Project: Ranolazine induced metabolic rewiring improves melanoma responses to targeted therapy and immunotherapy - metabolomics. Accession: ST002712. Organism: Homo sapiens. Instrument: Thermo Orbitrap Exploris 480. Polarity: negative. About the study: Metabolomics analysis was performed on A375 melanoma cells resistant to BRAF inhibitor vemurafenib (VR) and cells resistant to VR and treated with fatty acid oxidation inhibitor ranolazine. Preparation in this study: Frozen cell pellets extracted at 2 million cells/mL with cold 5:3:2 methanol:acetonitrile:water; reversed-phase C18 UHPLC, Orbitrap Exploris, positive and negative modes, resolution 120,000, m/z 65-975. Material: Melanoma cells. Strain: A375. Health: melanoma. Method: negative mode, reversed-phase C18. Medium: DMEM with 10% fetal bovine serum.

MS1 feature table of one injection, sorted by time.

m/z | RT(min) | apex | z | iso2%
500.972 | 0.61 | 1.8e5 | - | -
138.980 | 0.61 | 1.6e5 | - | -
552.953 | 0.61 | 1.3e5 | - | -
294.928 | 0.61 | 5.6e5 | - | -
706.813 | 0.61 | 2.3e5 | - | -
398.026 | 0.61 | 1.9e5 | - | -
80.963 | 0.61 | 1.7e5 | - | -
385.818 | 0.61 | 1.6e5 | - | -
684.831 | 0.61 | 6.0e5 | - | -
230.007 | 0.61 | 4.9e5 | - | -
145.014 | 0.61 | 2.2e5 | - | -
88.040 | 0.61 | 2.0e5 | - | -
512.823 | 0.61 | 2.0e5 | - | -
392.905 | 0.61 | 1.9e5 | - | -
109.041 | 0.61 | 1.4e5 | - | -
193.024 | 0.62 | 5.1e5 | - | -
203.082 | 0.62 | 4.9e5 | - | -
287.841 | 0.62 | 3.1e5 | - | -
73.030 | 0.62 | 2.4e5 | - | -
333.059 | 0.62 | 2.2e5 | - | -
142.975 | 0.62 | 1.2e5 | - | -
364.944 | 0.62 | 5.3e5 | - | -
102.056 | 0.62 | 5.0e5 | - | -
446.820 | 0.62 | 4.3e5 | - | -
447.818 | 0.62 | 4.3e5 | - | -
454.976 | 0.62 | 4.3e5 | - | -
198.918 | 0.62 | 3.8e5 | - | -
475.989 | 0.62 | 3.1e5 | - | -
545.795 | 0.62 | 2.9e5 | - | -
782.807 | 0.62 | 2.6e5 | - | -
573.966 | 0.62 | 2.2e5 | - | -
359.015 | 0.62 | 1.7e5 | - | -
308.099 | 0.63 | 5.5e5 | - | -
286.843 | 0.63 | 3.5e5 | - | -
161.046 | 0.63 | 2.6e5 | - | -
399.095 | 0.63 | 2.2e5 | - | -
99.009 | 0.63 | 2.2e5 | - | -
328.115 | 0.63 | 2.1e5 | - | -
334.880 | 0.63 | 1.7e5 | - | -
178.884 | 0.63 | 1.7e5 | - | -
190.862 | 0.63 | 1.4e5 | - | -
164.839 | 0.63 | 6.0e5 | - | -
188.866 | 0.63 | 4.8e5 | - | -
227.838 | 0.63 | 2.1e5 | - | -
167.834 | 0.64 | 5.5e5 | - | -
80.975 | 0.64 | 5.2e5 | - | -
82.972 | 0.64 | 2.9e5 | - | -
94.923 | 0.64 | 4.5e5 | - | -
108.902 | 0.65 | 6.5e5 | - | -
145.062 | 0.65 | 6.2e5 | - | -
110.899 | 0.65 | 3.8e5 | - | -
296.822 | 0.65 | 3.3e5 | - | -
85.004 | 0.65 | 2.3e5 | - | -
200.973 | 0.66 | 6.9e5 | - | -
244.916 | 0.66 | 6.5e5 | - | -
464.883 | 0.66 | 6.5e5 | - | -
466.880 | 0.66 | 6.2e5 | - | -
398.875 | 0.66 | 5.9e5 | - | -
546.886 | 0.66 | 5.0e5 | - | -
104.035 | 0.66 | 4.6e5 | - | -
310.906 | 0.66 | 4.5e5 | - | -
161.994 | 0.66 | 4.0e5 | - | -
124.007 | 0.66 | 2.7e5 | - | -
246.960 | 0.66 | 6.2e5 | - | -
118.051 | 0.66 | 6.2e5 | - | -
176.010 | 0.66 | 5.6e5 | - | -
408.904 | 0.66 | 4.0e5 | - | -
712.889 | 0.66 | 3.6e5 | - | -
446.943 | 0.66 | 3.4e5 | - | -
418.951 | 0.66 | 3.0e5 | - | -
556.915 | 0.66 | 2.8e5 | - | -
750.950 | 0.66 | 2.8e5 | - | -
726.905 | 0.66 | 2.6e5 | - | -
99.020 | 0.66 | 2.4e5 | - | -
254.926 | 0.66 | 2.3e5 | - | -
380.953 | 0.66 | 2.1e5 | - | -
242.080 | 0.66 | 2.0e5 | - | -
682.924 | 0.66 | 1.8e5 | - | -
101.024 | 0.66 | 6.3e5 | - | -
542.962 | 0.66 | 6.2e5 | - | -
432.948 | 0.66 | 6.2e5 | - | -
498.957 | 0.66 | 5.9e5 | - | -
219.046 | 0.66 | 5.5e5 | - | -
652.934 | 0.66 | 5.4e5 | - | -
668.946 | 0.66 | 4.9e5 | - | -
580.960 | 0.66 | 4.8e5 | - | -
344.979 | 0.66 | 4.7e5 | - | -
748.953 | 0.66 | 4.2e5 | - | -
74.025 | 0.66 | 4.1e5 | - | -
586.926 | 0.66 | 3.7e5 | - | -
364.940 | 0.66 | 3.1e5 | - | -
724.908 | 0.66 | 2.8e5 | - | -
676.895 | 0.66 | 2.5e5 | - | -
736.934 | 0.66 | 2.4e5 | - | -
816.939 | 0.66 | 2.4e5 | - | -
225.062 | 0.66 | 2.3e5 | - | -
690.911 | 0.66 | 2.2e5 | - | -
668.909 | 0.66 | 2.2e5 | - | -
298.932 | 0.66 | 1.9e5 | - | -
572.910 | 0.66 | 1.7e5 | - | -
760.978 | 0.66 | 1.7e5 | - | -
506.900 | 0.66 | 1.5e5 | - | -
774.995 | 0.66 | 1.5e5 | - | -
678.957 | 0.66 | 1.4e5 | - | -
668.929 | 0.66 | 1.3e5 | - | -
88.040 | 0.67 | 6.9e5 | - | -
460.959 | 0.67 | 5.6e5 | - | -
161.046 | 0.67 | 5.1e5 | - | -
382.550 | 0.67 | 4.6e5 | - | -
624.965 | 0.67 | 4.6e5 | - | -
514.951 | 0.67 | 4.4e5 | - | -
758.981 | 0.67 | 4.3e5 | - | -
734.937 | 0.67 | 3.8e5 | - | -
610.950 | 0.67 | 3.5e5 | - | -
662.963 | 0.67 | 3.5e5 | - | -
678.975 | 0.67 | 3.4e5 | - | -
528.947 | 0.67 | 3.4e5 | - | -
855.000 | 0.67 | 3.2e5 | - | -
462.956 | 0.67 | 2.9e5 | - | -
596.955 | 0.67 | 2.7e5 | - | -
131.035 | 0.67 | 2.4e5 | - | -
544.959 | 0.67 | 2.3e5 | - | -
448.940 | 0.67 | 1.9e5 | - | -
588.903 | 0.67 | 1.8e5 | - | -
380.935 | 0.67 | 1.8e5 | - | -
530.943 | 0.67 | 1.4e5 | - | -
708.966 | 0.67 | 1.3e5 | - | -
154.062 | 0.67 | 5.7e5 | - | -
772.997 | 0.67 | 5.3e5 | - | -
346.056 | 0.67 | 5.0e5 | - | -
840.984 | 0.67 | 3.0e5 | - | -
114.056 | 0.68 | 5.9e5 | - | -
706.968 | 0.68 | 3.4e5 | - | -
677.982 | 0.68 | 1.7e5 | - | -
236.065 | 0.68 | 1.6e5 | - | -
194.989 | 0.68 | 6.0e5 | - | -
262.976 | 0.68 | 2.8e5 | - | -
86.025 | 0.68 | 2.5e5 | - | -
230.047 | 0.69 | 6.6e5 | - | -
257.103 | 0.69 | 6.1e5 | - | -
608.090 | 0.69 | 6.1e5 | - | -
273.098 | 0.69 | 5.9e5 | - | -
526.087 | 0.69 | 5.7e5 | - | -
540.103 | 0.69 | 5.7e5 | - | -
690.093 | 0.69 | 5.3e5 | - | -
148.044 | 0.69 | 5.2e5 | - | -
129.056 | 0.69 | 5.1e5 | - | -
622.106 | 0.69 | 4.4e5 | - | -
111.020 | 0.69 | 4.4e5 | - | -
121.030 | 0.69 | 3.0e5 | - | -
143.071 | 0.69 | 2.5e5 | - | -
227.093 | 0.69 | 2.4e5 | - | -
157.051 | 0.69 | 2.4e5 | - | -
626.944 | 0.69 | 1.7e5 | - | -
426.982 | 0.69 | 3.5e5 | - | -
171.103 | 0.69 | 2.7e5 | - | -
87.045 | 0.69 | 1.8e5 | - | -
158.127 | 0.69 | 1.4e5 | - | -
156.991 | 0.70 | 6.8e5 | - | -
306.981 | 0.70 | 5.8e5 | - | -
538.975 | 0.70 | 5.5e5 | - | -
610.970 | 0.70 | 5.2e5 | - | -
239.077 | 0.70 | 5.1e5 | - | -
769.011 | 0.70 | 4.1e5 | - | -
620.978 | 0.70 | 4.1e5 | - | -
508.985 | 0.70 | 4.0e5 | - | -
456.972 | 0.70 | 3.5e5 | - | -
672.992 | 0.70 | 3.3e5 | 1 | -
590.989 | 0.70 | 3.0e5 | - | -
124.002 | 0.70 | 3.0e5 | - | -
796.957 | 0.70 | 2.9e5 | - | -
702.981 | 0.70 | 2.8e5 | - | -
374.969 | 0.70 | 2.6e5 | - | -
692.973 | 0.70 | 2.6e5 | - | -
68.780 | 0.70 | 2.5e5 | - | -
142.975 | 0.70 | 2.2e5 | - | -
79.449 | 0.70 | 2.2e5 | - | -
881.004 | 0.70 | 2.1e5 | - | -
500.977 | 0.70 | 2.0e5 | - | -
788.971 | 0.70 | 1.8e5 | - | -
830.993 | 0.70 | 1.7e5 | - | -
77.892 | 0.70 | 1.6e5 | - | -
937.003 | 0.70 | 1.4e5 | - | -
322.995 | 0.70 | 1.4e5 | - | -
299.099 | 0.70 | 1.3e5 | - | -
901.016 | 0.70 | 1.1e5 | - | -
879.045 | 0.70 | 6.1e5 | - | -
813.016 | 0.70 | 4.5e5 | 1 | -
70.338 | 0.70 | 4.4e5 | - | -
865.029 | 0.70 | 4.2e5 | 1 | -
799.000 | 0.70 | 3.4e5 | - | -
895.018 | 0.70 | 3.0e5 | - | -
878.962 | 0.70 | 3.0e5 | - | -
947.032 | 0.70 | 2.9e5 | - | -
961.048 | 0.70 | 2.8e5 | - | -
851.012 | 0.70 | 2.3e5 | - | -
913.038 | 0.70 | 2.1e5 | - | -
920.046 | 0.70 | 2.0e5 | - | -
666.987 | 0.70 | 1.9e5 | - | -
754.994 | 0.70 | 1.7e5 | 1 | -
